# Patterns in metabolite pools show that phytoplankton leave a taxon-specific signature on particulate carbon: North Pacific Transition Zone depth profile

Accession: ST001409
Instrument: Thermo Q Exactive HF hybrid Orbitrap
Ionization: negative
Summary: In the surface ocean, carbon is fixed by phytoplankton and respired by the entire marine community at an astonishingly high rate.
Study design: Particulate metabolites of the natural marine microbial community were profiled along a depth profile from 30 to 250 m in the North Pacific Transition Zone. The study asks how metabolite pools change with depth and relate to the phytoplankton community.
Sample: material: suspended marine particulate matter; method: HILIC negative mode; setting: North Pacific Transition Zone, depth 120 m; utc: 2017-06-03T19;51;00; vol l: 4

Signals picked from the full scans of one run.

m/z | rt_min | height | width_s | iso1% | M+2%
61.003 | 21.42 | 2.6e5 | 14 | - | -
138.066 | 21.42 | 2.3e5 | 11 | - | -
117.018 | 21.42 | 1.1e5 | 19 | - | -
60.974 | 21.44 | 1.6e5 | 11 | - | -
135.982 | 21.44 | 1.3e5 | 35 | - | -
112.985 | 21.45 | 1.5e5 | 65 | - | -
227.543 | 21.47 | 2.2e5 | 72 | - | -
171.139 | 21.47 | 1.2e5 | 7 | - | -
173.046 | 21.47 | 8.5e4 | 6 | - | -
61.027 | 21.48 | 2.7e5 | 21 | - | -
148.961 | 21.50 | 4.0e5 | 249 | - | -
116.906 | 21.50 | 1.0e5 | 7 | - | -
88.003 | 21.51 | 1.2e5 | 16 | - | -
60.948 | 21.53 | 4.0e5 | 40 | - | -
61.036 | 21.53 | 3.3e5 | 38 | - | -
112.998 | 21.53 | 1.2e5 | 24 | - | -
172.976 | 21.54 | 1.1e5 | 7 | - | -
94.956 | 21.56 | 1.2e5 | 18 | - | -
105.935 | 21.57 | 3.0e5 | 64 | - | -
61.998 | 21.65 | 2.6e5 | 6 | - | -
227.545 | 21.65 | 1.9e5 | 6 | - | -
61.008 | 21.65 | 1.8e5 | 18 | - | -
116.906 | 21.65 | 1.5e5 | 16 | - | -
60.975 | 21.65 | 1.4e5 | 9 | - | -
187.062 | 21.65 | 1.3e5 | 5 | - | -
103.988 | 21.66 | 1.6e5 | 49 | - | -
85.028 | 21.66 | 1.3e5 | 6 | - | -
100.039 | 21.66 | 1.2e5 | 31 | - | -
283.265 | 21.66 | 1.0e5 | 12 | - | -
226.054 | 21.69 | 1.8e5 | 14 | - | -
91.039 | 21.71 | 9.8e4 | 5 | - | -
117.018 | 21.74 | 1.1e5 | 13 | - | -
104.985 | 21.78 | 1.5e5 | 17 | - | -
125.899 | 21.81 | 3.8e5 | 13 | - | -
60.957 | 21.81 | 2.6e5 | 7 | - | -
61.027 | 21.85 | 3.5e5 | 21 | - | -
61.004 | 21.85 | 2.2e5 | 11 | - | -
249.977 | 21.86 | 1.4e5 | 25 | - | -
311.897 | 21.88 | 1.7e5 | 20 | - | -
227.542 | 21.91 | 2.2e5 | 19 | - | -
113.035 | 21.91 | 1.2e5 | 6 | - | -
122.035 | 21.92 | 4.2e5 | 9 | - | -
60.974 | 21.92 | 2.0e5 | 16 | - | -
130.983 | 21.95 | 1.1e5 | 5 | - | -
